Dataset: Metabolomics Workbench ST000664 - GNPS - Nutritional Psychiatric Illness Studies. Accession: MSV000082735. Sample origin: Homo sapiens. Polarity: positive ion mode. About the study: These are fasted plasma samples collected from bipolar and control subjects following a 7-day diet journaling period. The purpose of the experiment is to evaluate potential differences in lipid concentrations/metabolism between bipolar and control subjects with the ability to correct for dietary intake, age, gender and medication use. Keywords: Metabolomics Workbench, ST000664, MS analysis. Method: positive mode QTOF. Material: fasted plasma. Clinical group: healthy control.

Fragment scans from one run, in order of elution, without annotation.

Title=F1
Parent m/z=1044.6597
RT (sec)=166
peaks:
195.122 / 20
391.341 / 57
408.313 / 4
408.368 / 100
581.234 / 9
619.505 / 3
637.297 / 20
654.346 / 4
659.298 / 9
660.326 / 6
700.483 / 8
714.232 / 9
848.423 / 4
1026.591 / 9
1044.650 / 5
END

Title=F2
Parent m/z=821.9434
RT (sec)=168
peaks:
581.234 / 10
581.262 / 3
637.304 / 79
638.298 / 3
638.319 / 3
654.327 / 15
656.802 / 9
656.825 / 7
659.284 / 100
660.283 / 9
821.947 / 3
END

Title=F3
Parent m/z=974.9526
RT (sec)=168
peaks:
337.285 / 31
337.305 / 12
338.296 / 25
581.242 / 19
620.493 / 19
634.431 / 19
635.464 / 24
637.285 / 22
637.315 / 100
637.340 / 9
642.496 / 15
643.332 / 51
643.426 / 5
644.299 / 91
644.332 / 56
644.368 / 15
644.393 / 15
644.460 / 64
659.249 / 20
659.291 / 74
694.480 / 31
718.476 / 16
718.493 / 10
809.493 / 49
974.958 / 30
END

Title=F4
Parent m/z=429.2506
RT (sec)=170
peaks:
295.194 / 100
313.205 / 14
369.229 / 13
429.253 / 96
END

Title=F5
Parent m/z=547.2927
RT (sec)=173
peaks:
217.018 / 100
353.263 / 7
427.012 / 17
487.036 / 4
547.298 / 16
END

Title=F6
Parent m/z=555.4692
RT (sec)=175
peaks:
59.063 / 34
195.042 / 2
207.032 / 2
208.029 / 4
223.069 / 4
224.068 / 2
224.087 / 1
267.006 / 5
268.003 / 3
281.056 / 6
282.051 / 4
298.084 / 2
300.050 / 1
327.211 / 2
355.065 / 7
356.074 / 19
371.092 / 4
371.105 / 3
372.100 / 22
377.209 / 2
421.162 / 4
451.225 / 15
469.237 / 2
495.104 / 4
497.272 / 3
520.439 / 3
538.141 / 6
538.450 / 5
553.674 / 3
555.470 / 100
END

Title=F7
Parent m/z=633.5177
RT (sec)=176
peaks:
59.063 / 14
100.115 / 1
116.970 / 1
119.085 / 1
120.092 / 1
149.025 / 1
195.036 / 7
353.199 / 6
355.213 / 4
373.221 / 1
437.186 / 1
439.311 / 1
446.376 / 1
498.126 / 1
534.293 / 3
534.307 / 1
534.387 / 1
573.314 / 2
616.188 / 2
616.468 / 3
633.518 / 100
END

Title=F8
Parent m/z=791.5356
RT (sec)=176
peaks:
116.968 / 6
195.036 / 100
597.293 / 3
597.445 / 27
773.517 / 5
791.541 / 62
END

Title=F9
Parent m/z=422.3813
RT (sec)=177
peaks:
57.071 / 4
89.062 / 11
151.098 / 24
195.038 / 11
258.006 / 4
301.273 / 4
319.284 / 100
321.218 / 12
387.299 / 3
387.335 / 3
404.089 / 3
405.358 / 42
422.379 / 42
END

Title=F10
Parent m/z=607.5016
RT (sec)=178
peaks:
59.063 / 33
59.066 / 21
195.034 / 25
196.047 / 10
293.205 / 73
495.143 / 32
547.376 / 100
549.349 / 50
END

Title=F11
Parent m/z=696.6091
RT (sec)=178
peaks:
59.063 / 4
100.113 / 15
263.240 / 2
281.239 / 2
317.268 / 5
317.286 / 1
353.192 / 1
355.217 / 6
356.217 / 4
581.524 / 3
581.552 / 2
634.440 / 1
636.416 / 4
636.463 / 33
658.438 / 2
679.423 / 1
696.610 / 100
END

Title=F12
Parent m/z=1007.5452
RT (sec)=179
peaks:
619.489 / 100
795.507 / 11
813.509 / 11
1007.537 / 4
END

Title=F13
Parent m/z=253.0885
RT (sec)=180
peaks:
59.063 / 31
116.968 / 68
134.979 / 6
195.036 / 100
253.090 / 10
END

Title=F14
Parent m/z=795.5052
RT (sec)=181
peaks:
195.043 / 2
339.249 / 1
439.289 / 1
465.386 / 2
479.248 / 1
515.263 / 3
515.294 / 1
601.459 / 5
601.481 / 15
655.443 / 3
673.396 / 22
673.440 / 4
675.378 / 1
691.405 / 1
733.354 / 1
733.431 / 2
735.258 / 2
735.286 / 4
735.308 / 1
735.366 / 1
735.416 / 1
735.437 / 3
736.273 / 1
753.297 / 2
795.505 / 100
END

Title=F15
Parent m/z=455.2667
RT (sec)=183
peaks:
261.118 / 4
321.210 / 100
335.224 / 4
339.211 / 4
339.232 / 4
351.075 / 4
395.248 / 22
395.272 / 5
419.380 / 4
455.266 / 54
END

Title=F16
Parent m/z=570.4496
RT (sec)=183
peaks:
59.062 / 1
89.060 / 4
133.089 / 9
177.113 / 3
221.139 / 2
221.197 / 1
265.168 / 3
371.227 / 27
371.244 / 4
373.340 / 1
377.342 / 42
401.330 / 2
419.380 / 6
432.198 / 1
433.406 / 2
499.443 / 20
517.342 / 4
517.464 / 14
535.449 / 3
535.470 / 14
553.420 / 13
553.450 / 4
553.481 / 14
570.458 / 100
END

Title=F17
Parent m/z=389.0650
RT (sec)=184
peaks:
116.968 / 29
134.980 / 4
195.036 / 100
371.053 / 22
389.063 / 6
END

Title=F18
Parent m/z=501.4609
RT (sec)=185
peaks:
59.063 / 42
116.111 / 7
195.045 / 26
321.201 / 8
321.220 / 8
369.344 / 11
369.355 / 27
443.241 / 12
501.456 / 100
END

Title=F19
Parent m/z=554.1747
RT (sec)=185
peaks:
207.032 / 13
223.063 / 29
266.999 / 25
281.051 / 22
297.082 / 6
355.068 / 72
371.101 / 100
519.135 / 4
519.158 / 3
537.140 / 9
554.174 / 17
END

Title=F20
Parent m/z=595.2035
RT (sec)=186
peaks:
59.063 / 8
279.237 / 6
294.261 / 3
391.358 / 4
401.172 / 5
401.196 / 24
406.375 / 7
437.405 / 3
514.468 / 4
524.458 / 10
535.203 / 5
541.462 / 5
542.469 / 16
559.465 / 15
560.474 / 100
577.479 / 8
578.483 / 30
595.201 / 19
END

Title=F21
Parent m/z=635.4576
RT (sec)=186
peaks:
59.063 / 4
337.201 / 2
353.197 / 1
355.215 / 26
373.224 / 4
553.257 / 2
575.182 / 1
575.196 / 2
575.380 / 2
617.435 / 1
635.457 / 100
END

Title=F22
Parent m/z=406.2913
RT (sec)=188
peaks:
59.062 / 5
79.055 / 4
195.043 / 4
207.030 / 24
207.059 / 9
223.063 / 16
230.206 / 9
248.168 / 15
266.168 / 23
266.189 / 12
281.051 / 18
283.257 / 10
283.279 / 10
297.089 / 8
297.270 / 3
297.282 / 18
313.274 / 11
346.003 / 14
371.301 / 20
371.329 / 12
389.110 / 12
389.303 / 6
389.351 / 18
406.293 / 100
END

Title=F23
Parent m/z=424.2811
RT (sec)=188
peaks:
89.060 / 12
96.993 / 9
116.971 / 5
133.081 / 3
149.026 / 31
195.035 / 13
196.081 / 3
222.120 / 4
230.254 / 3
237.146 / 48
239.132 / 2
239.152 / 29
266.151 / 53
325.278 / 9
407.241 / 7
407.322 / 10
407.349 / 21
422.264 / 10
424.284 / 100
END

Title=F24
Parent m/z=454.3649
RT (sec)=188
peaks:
69.048 / 87
133.091 / 5
149.022 / 43
149.037 / 36
159.144 / 10
232.981 / 24
321.209 / 100
335.061 / 29
395.255 / 24
418.194 / 24
437.239 / 62
437.350 / 8
454.359 / 17
END

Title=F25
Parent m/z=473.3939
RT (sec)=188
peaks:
59.064 / 4
88.076 / 72
116.972 / 8
173.129 / 5
195.036 / 22
232.983 / 3
237.080 / 14
244.187 / 8
279.092 / 4
279.099 / 3
473.393 / 100
END

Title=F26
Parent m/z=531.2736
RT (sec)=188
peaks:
119.086 / 44
133.064 / 9
235.145 / 2
237.163 / 1
243.103 / 3
261.112 / 2
263.128 / 12
307.119 / 5
397.199 / 7
397.224 / 3
411.180 / 8
531.273 / 100
END

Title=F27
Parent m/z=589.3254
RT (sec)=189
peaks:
59.063 / 29
195.035 / 2
201.043 / 5
395.071 / 12
531.299 / 1
587.444 / 2
589.324 / 100
END

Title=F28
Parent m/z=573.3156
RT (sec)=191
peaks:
119.085 / 11
133.100 / 7
161.134 / 31
161.158 / 4
195.033 / 48
217.018 / 95
305.161 / 14
379.276 / 4
411.037 / 4
453.218 / 9
455.251 / 9
555.440 / 10
556.445 / 5
573.322 / 100
END

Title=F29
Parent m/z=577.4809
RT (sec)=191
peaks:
95.088 / 3
173.126 / 4
265.216 / 5
279.230 / 3
321.302 / 3
335.218 / 5
399.332 / 3
405.368 / 5
405.384 / 6
417.353 / 3
477.399 / 6
517.231 / 4
517.246 / 3
517.271 / 3
517.349 / 6
523.417 / 3
523.438 / 3
523.481 / 7
541.458 / 8
541.482 / 3
559.467 / 90
559.504 / 12
577.477 / 100
END

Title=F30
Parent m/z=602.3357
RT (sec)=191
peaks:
119.085 / 12
184.075 / 18
217.007 / 8
217.015 / 21
221.177 / 68
222.190 / 4
250.183 / 100
266.162 / 22
281.245 / 33
362.317 / 10
406.281 / 21
406.305 / 16
408.299 / 91
408.329 / 27
468.202 / 17
542.322 / 6
600.476 / 26
602.338 / 33
END

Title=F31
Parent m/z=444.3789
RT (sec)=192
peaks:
59.063 / 58
100.113 / 14
250.173 / 3
309.212 / 7
310.215 / 24
323.222 / 3
323.234 / 3
324.224 / 9
324.248 / 3
328.221 / 4
341.244 / 2
342.249 / 4
381.380 / 4
384.252 / 7
444.381 / 100
END

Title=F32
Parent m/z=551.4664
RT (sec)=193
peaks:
59.068 / 11
97.102 / 4
116.969 / 12
141.052 / 5
195.035 / 94
217.015 / 8
356.347 / 6
357.206 / 17
368.278 / 4
401.349 / 9
465.167 / 5
471.341 / 7
471.380 / 8
491.217 / 10
491.248 / 15
491.267 / 7
491.291 / 10
497.466 / 20
515.418 / 15
515.467 / 10
533.289 / 8
533.446 / 39
533.468 / 36
533.502 / 10
551.462 / 100
END

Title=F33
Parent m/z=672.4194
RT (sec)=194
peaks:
89.061 / 1
100.105 / 1
100.119 / 4
119.088 / 2
133.085 / 8
161.132 / 1
195.036 / 9
263.121 / 2
263.134 / 2
309.192 / 1
355.215 / 1
399.245 / 2
411.170 / 1
441.969 / 1
444.971 / 1
459.274 / 6
459.292 / 4
478.366 / 4
483.391 / 3
519.010 / 3
543.304 / 8
546.989 / 3
547.028 / 14
551.403 / 4
559.039 / 7
559.069 / 7
573.231 / 1
573.297 / 2
573.316 / 10
577.076 / 3
612.201 / 12
612.223 / 2
636.439 / 6
637.458 / 4
655.475 / 1
672.422 / 100
END

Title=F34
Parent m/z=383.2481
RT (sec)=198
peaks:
323.225 / 100
341.236 / 16
END

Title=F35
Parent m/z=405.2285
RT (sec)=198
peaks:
59.069 / 4
69.071 / 2
81.067 / 4
81.079 / 2
83.081 / 4
95.089 / 9
131.073 / 14
132.081 / 3
164.155 / 5
170.018 / 5
173.128 / 3
175.151 / 2
180.180 / 2
194.165 / 3
195.035 / 41
209.149 / 2
211.095 / 7
211.161 / 3
217.023 / 7
229.211 / 9
230.194 / 2
314.274 / 2
323.229 / 23
323.246 / 6
328.286 / 11
345.220 / 19
370.292 / 2
370.313 / 7
388.335 / 7
405.225 / 100
END

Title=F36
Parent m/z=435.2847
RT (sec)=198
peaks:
59.063 / 13
109.002 / 16
127.013 / 5
127.021 / 5
165.033 / 19
183.042 / 15
195.034 / 10
217.025 / 12
253.093 / 20
305.281 / 10
314.975 / 10
314.991 / 7
353.271 / 3
354.316 / 5
417.348 / 8
435.281 / 100
END

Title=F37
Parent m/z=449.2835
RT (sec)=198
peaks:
104.993 / 7
255.006 / 6
315.232 / 8
367.280 / 100
372.107 / 8
389.259 / 23
432.348 / 4
449.282 / 37
END

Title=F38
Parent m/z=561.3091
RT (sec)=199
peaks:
217.017 / 100
367.285 / 7
561.305 / 15
END

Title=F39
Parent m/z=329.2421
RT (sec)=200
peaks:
59.066 / 3
62.063 / 6
75.032 / 1
98.983 / 4
174.995 / 1
195.045 / 4
199.061 / 2
213.117 / 3
312.227 / 3
312.290 / 23
329.241 / 100
END

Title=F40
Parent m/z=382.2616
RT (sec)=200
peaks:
111.099 / 5
116.971 / 3
121.031 / 5
127.119 / 3
149.025 / 5
219.064 / 9
304.214 / 10
323.227 / 100
323.254 / 5
324.235 / 8
341.237 / 22
347.219 / 5
347.318 / 8
364.372 / 31
END
